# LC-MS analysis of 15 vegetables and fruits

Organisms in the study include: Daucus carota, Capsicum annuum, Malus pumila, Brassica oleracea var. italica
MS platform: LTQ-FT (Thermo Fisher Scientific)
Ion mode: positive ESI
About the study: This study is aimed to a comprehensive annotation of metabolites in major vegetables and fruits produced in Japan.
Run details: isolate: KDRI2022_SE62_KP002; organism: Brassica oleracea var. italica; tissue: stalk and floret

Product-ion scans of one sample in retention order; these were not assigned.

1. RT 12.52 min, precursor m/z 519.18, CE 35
25-100%: 176.94 | 0-25%: 268.45 296.58 338.68 347.27 354.13 356.83 404.24 501.06 502.12

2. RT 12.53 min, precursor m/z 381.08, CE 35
25-100%: 200.89 218.98 363.10 | 0-25%: 203.00 204.05 205.27 260.99 290.97 333.17 362.21

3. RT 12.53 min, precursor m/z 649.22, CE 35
25-100%: 288.92 307.09 324.84 482.97 513.13 516.55 519.45 585.31 630.63 631.40

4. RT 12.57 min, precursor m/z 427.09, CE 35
25-100%: 298.03 | 0-25%: 409.16

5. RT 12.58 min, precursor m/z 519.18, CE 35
25-100%: 176.92 | 0-25%: 268.43 269.36 296.33 356.62 399.39 404.40 484.39 501.18 502.21

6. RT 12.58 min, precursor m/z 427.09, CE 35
25-100%: 298.07 299.07 | 0-25%: 410.13

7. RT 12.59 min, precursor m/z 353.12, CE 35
25-100%: 176.87 191.02 230.96 232.03 335.16 | 0-25%: 146.87 198.88 199.98 288.94 317.12

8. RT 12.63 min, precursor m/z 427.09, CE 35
25-100%: 298.04 | 0-25%: 409.11

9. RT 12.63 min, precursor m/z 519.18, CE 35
25-100%: 176.98 | 0-25%: 267.04 268.44 296.41 390.04 397.94 474.92 483.08 501.09 502.15

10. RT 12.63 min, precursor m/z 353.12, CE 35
25-100%: 176.99 199.98 231.01 232.08 335.10 | 0-25%: 191.09 199.10 241.16 291.11 317.24

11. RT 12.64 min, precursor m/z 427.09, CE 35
25-100%: 298.07 299.05 | 0-25%: 410.09

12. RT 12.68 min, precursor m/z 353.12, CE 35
25-100%: 176.99 231.01 232.04 335.23 | 0-25%: 191.06 198.96 200.03 207.00 249.08 317.12

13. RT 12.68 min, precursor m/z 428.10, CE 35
25-100%: 298.05 299.06 | 0-25%: 410.17

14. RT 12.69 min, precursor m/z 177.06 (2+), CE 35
25-100%: 60.76 133.83

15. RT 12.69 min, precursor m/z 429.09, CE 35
25-100%: 298.05 299.08 300.05 | 0-25%: 411.08

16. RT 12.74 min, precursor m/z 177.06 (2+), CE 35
25-100%: 60.79 133.89

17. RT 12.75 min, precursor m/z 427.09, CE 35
25-100%: 298.06 299.14 300.03 | 0-25%: 410.07 411.11

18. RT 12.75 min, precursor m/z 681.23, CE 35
25-100%: 324.77 486.67 504.95 518.91 565.10 662.63 | 0-25%: 306.74 491.11 503.75 618.39

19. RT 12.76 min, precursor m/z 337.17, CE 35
25-100%: 158.00 232.14 247.10 277.03 278.08 319.13 | 0-25%: 111.92 179.95 305.18 320.17

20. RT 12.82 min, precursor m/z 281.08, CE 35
25-100%: 216.98 | 0-25%: 151.91 262.90 265.07

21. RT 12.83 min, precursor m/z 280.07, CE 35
25-100%: 261.95 | 0-25%: 216.01 234.03 244.04

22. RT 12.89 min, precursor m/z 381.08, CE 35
25-100%: 200.92 218.94 363.19 | 0-25%: 204.13 205.01 315.34 317.07 320.81 364.23 371.67

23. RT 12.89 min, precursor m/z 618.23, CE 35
25-100%: 276.14 | 0-25%: 265.13 293.91 309.76 310.65 335.85 437.30 455.42 497.91 599.87

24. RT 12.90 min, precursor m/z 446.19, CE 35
25-100%: 284.00 428.23 | 0-25%: 265.50 266.18 289.03 324.93 375.27 384.28 411.13 446.37

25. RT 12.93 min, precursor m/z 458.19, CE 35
25-100%: 134.00 254.88 257.13 277.63 440.36

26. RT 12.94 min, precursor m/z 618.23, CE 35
25-100%: 276.13 | 0-25%: 293.98 309.55 335.21 336.50 337.49 397.07 475.83 599.51 601.10

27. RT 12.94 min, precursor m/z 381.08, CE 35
25-100%: 201.02 219.00 | 0-25%: 115.94 127.01 203.96 316.12 316.78 321.13 332.07 363.27

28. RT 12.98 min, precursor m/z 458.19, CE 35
25-100%: 277.88 296.24 361.22 394.05 | 0-25%: 329.22

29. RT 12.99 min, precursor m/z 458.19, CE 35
25-100%: 325.89 333.21 441.01 | 0-25%: 229.77 244.06 261.97 308.12 313.15 344.29 395.28

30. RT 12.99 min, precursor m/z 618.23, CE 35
25-100%: 276.15 281.58 309.49 310.45 335.56 | 0-25%: 308.26 336.28 337.73 599.53

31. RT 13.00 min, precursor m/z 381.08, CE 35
25-100%: 200.98 219.03 | 0-25%: 115.76 204.22 205.17 208.76 290.09 314.04 315.95 363.15

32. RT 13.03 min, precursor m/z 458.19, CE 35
25-100%: 277.74 325.27 441.13

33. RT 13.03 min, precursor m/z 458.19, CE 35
25-100%: 325.91 398.96 440.95 | 0-25%: 307.74

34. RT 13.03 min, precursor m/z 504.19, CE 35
25-100%: 161.96 | 0-25%: 144.08 324.87

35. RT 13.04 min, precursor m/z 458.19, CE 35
25-100%: 244.26 262.02 297.44 309.00 314.16 326.43 333.10 | 0-25%: 259.96 274.09 442.09

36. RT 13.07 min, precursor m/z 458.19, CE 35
25-100%: 325.91 441.04 | 0-25%: 151.98 243.97 295.81 298.18 307.92 405.36 423.36 424.18

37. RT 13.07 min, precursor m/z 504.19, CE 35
25-100%: 161.97 | 0-25%: 144.08 324.97

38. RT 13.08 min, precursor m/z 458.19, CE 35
25-100%: 244.19 265.19 275.16 307.10 326.33 423.24 442.30 | 0-25%: 129.88 345.15 353.27

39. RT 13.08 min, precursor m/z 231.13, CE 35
25-100%: 115.84

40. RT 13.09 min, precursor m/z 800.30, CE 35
25-100%: 392.16 518.56 539.50 | 0-25%: 613.63

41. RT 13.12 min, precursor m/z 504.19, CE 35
25-100%: 161.92 | 0-25%: 143.98 325.00

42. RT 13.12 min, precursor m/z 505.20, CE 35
25-100%: 162.00 162.91 | 0-25%: 197.06 248.34 296.30 335.33 336.45 451.07 487.38 505.14

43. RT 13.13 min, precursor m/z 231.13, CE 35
25-100%: 115.90

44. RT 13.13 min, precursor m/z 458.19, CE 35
25-100%: 244.66 325.97 326.84 370.16 427.21 441.38 442.43 | 0-25%: 328.09 344.30 345.14

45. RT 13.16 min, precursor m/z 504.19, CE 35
25-100%: 161.91 163.02 | 0-25%: 144.01 270.28 335.37 357.44 390.45 469.38 486.06 487.42

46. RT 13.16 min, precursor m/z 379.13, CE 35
25-100%: 115.86 | 0-25%: 264.14

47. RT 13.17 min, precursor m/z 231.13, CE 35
25-100%: 115.89

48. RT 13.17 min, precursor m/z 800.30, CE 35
25-100%: 782.40

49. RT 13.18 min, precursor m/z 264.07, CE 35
25-100%: 245.98 | 0-25%: 173.98 199.99 218.03 228.09

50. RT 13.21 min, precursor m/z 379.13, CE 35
25-100%: 115.97 | 0-25%: 200.19 240.90 361.12

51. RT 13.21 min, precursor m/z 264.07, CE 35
25-100%: 245.97 | 0-25%: 174.02 199.98 217.99 227.97

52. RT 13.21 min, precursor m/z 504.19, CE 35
25-100%: 161.94 163.01 | 0-25%: 144.05 226.11 287.21 304.21 325.94 376.43 486.61 487.47

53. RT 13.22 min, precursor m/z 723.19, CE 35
25-100%: 294.86 316.10 323.98 324.83 426.81 500.86 571.47 588.59 589.54 704.78

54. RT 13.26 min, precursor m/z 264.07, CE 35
25-100%: 245.94 | 0-25%: 174.03 200.03 217.98 228.02

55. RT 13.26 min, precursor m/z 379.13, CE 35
25-100%: 115.84 | 0-25%: 263.97 315.25

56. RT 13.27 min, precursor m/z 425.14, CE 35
25-100%: 195.14 224.00 252.19 253.04 288.15 335.17 363.31 381.13 406.62 407.23

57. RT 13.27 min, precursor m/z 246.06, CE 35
25-100%: 173.91 | 0-25%: 128.98 227.99 229.11

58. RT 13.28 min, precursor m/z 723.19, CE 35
25-100%: 219.04 229.07 265.31 294.93 324.84 441.16 456.68 457.97 535.38 660.92

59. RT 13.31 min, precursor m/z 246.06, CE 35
25-100%: 173.94 | 0-25%: 129.03 210.01 227.99

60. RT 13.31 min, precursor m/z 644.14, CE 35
25-100%: 584.06 | 0-25%: 302.10 335.47 336.39 381.04 524.09 525.44 529.12 566.12 625.65

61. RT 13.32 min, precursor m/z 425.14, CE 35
25-100%: 161.96 252.15 253.17 288.23 304.05 335.14 362.99 407.01 408.12 | 0-25%: 396.98

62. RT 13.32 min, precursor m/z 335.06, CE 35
25-100%: 122.87

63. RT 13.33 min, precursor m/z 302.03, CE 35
25-100%: 283.94 | 0-25%: 170.81 189.07 220.59 255.10 260.73 269.99 285.00 292.26 293.25

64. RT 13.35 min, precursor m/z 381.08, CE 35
25-100%: 115.89 137.90 200.93 219.01 | 0-25%: 116.98 228.31 285.08 294.41 318.25 363.17

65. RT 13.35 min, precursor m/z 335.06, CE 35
25-100%: 122.87

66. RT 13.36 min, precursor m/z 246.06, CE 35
25-100%: 173.92 | 0-25%: 129.04 209.92 227.97 229.19

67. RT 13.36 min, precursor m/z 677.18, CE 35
25-100%: 335.14 514.23 | 0-25%: 414.38 447.11 514.90 540.52 554.87 564.99 658.51 659.18

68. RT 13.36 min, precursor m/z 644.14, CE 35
25-100%: 584.13 | 0-25%: 335.37 336.50 381.15 514.33 515.30 523.84 529.32 566.06 626.35

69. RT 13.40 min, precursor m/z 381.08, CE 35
25-100%: 200.89 219.03 | 0-25%: 115.90 116.97 137.99 213.09 227.26 266.18 362.95 363.80

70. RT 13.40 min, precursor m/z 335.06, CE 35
25-100%: 122.88

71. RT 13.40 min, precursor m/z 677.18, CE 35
25-100%: 324.97 334.94 454.85 466.65 513.38 514.97 544.41 557.41 578.60 587.08

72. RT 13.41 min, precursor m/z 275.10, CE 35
25-100%: 137.93 151.95 | 0-25%: 93.87 187.09 231.09

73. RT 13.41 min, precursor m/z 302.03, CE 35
25-100%: 237.98 260.89 283.39 284.09 | 0-25%: 171.07 189.01 242.14 269.93 292.47 293.81

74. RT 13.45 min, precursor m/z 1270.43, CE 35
25-100%: 984.56 1106.86 1124.16 1134.30

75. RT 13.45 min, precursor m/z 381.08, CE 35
25-100%: 200.92 218.97 362.93 | 0-25%: 209.31 266.25 290.56 317.05 318.03 335.09 345.10

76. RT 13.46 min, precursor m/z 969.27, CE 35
25-100%: 837.23 879.21 951.22 | 0-25%: 627.28 645.23 789.22 838.26 880.24 909.22 952.23

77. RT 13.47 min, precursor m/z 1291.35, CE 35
25-100%: 969.28 1145.25 | 0-25%: 1115.37 1127.21 1129.29 1273.32

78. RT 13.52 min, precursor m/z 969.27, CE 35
25-100%: 837.24 879.31 951.28 | 0-25%: 645.24 646.18 647.36 789.26 822.26 823.24 838.34

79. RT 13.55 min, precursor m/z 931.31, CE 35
25-100%: 930.97

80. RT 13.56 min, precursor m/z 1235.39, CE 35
25-100%: 970.35 971.71 1054.22 1102.53 1103.34 1175.10 | 0-25%: 1054.93 1217.20

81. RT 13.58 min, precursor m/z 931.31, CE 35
25-100%: 329.09 877.89

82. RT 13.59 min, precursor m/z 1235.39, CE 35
25-100%: 644.96 687.36 922.83 971.43 1102.47 1144.38

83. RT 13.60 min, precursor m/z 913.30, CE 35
25-100%: 500.78

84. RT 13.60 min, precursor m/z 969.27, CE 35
25-100%: 837.23 951.25 | 0-25%: 645.20 646.27 647.31 789.26 822.28 823.30 838.29 879.24

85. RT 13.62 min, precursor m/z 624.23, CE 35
25-100%: 426.60 495.25 538.31 549.88 606.21 | 0-25%: 473.33

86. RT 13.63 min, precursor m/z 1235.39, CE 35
25-100%: 788.93 879.92 970.48 971.44 1012.25 1102.32 1103.31 1144.50 1174.54 1215.85

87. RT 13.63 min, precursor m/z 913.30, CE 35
25-100%: 658.76

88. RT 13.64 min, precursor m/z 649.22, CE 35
25-100%: 559.98 589.42 630.09 631.36

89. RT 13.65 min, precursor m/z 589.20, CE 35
25-100%: 244.18 274.04 294.79 301.22 373.16 439.01 442.63 570.35 571.39 | 0-25%: 211.79

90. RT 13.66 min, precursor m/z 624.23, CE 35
25-100%: 463.19 531.64

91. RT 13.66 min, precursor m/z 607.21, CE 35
25-100%: 342.03 415.03 442.39 571.63 | 0-25%: 589.14

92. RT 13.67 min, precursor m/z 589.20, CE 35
25-100%: 248.35 259.14 261.27 294.70 295.37 307.70 353.50 491.99 552.26 571.67

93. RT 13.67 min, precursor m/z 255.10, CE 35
25-100%: 122.89

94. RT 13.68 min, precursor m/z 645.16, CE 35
25-100%: 513.12 585.16 | 0-25%: 465.18 485.47 525.19 555.11 585.92 627.07

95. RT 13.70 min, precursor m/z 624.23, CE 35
25-100%: 349.54 377.09 424.32 450.26 604.12 606.49 | 0-25%: 273.29 525.28

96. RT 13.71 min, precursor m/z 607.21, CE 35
25-100%: 342.20 359.26 456.91 460.49 472.22 589.15 | 0-25%: 214.35 328.00 478.10 491.15

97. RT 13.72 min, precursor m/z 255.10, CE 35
25-100%: 122.88

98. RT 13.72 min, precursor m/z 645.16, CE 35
25-100%: 513.12 585.15 | 0-25%: 514.17 555.06

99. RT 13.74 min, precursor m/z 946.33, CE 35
25-100%: 652.44

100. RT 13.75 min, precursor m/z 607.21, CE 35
25-100%: 309.35 342.12 488.23 492.32 518.19 528.34 589.11 | 0-25%: 213.09 434.40 571.20
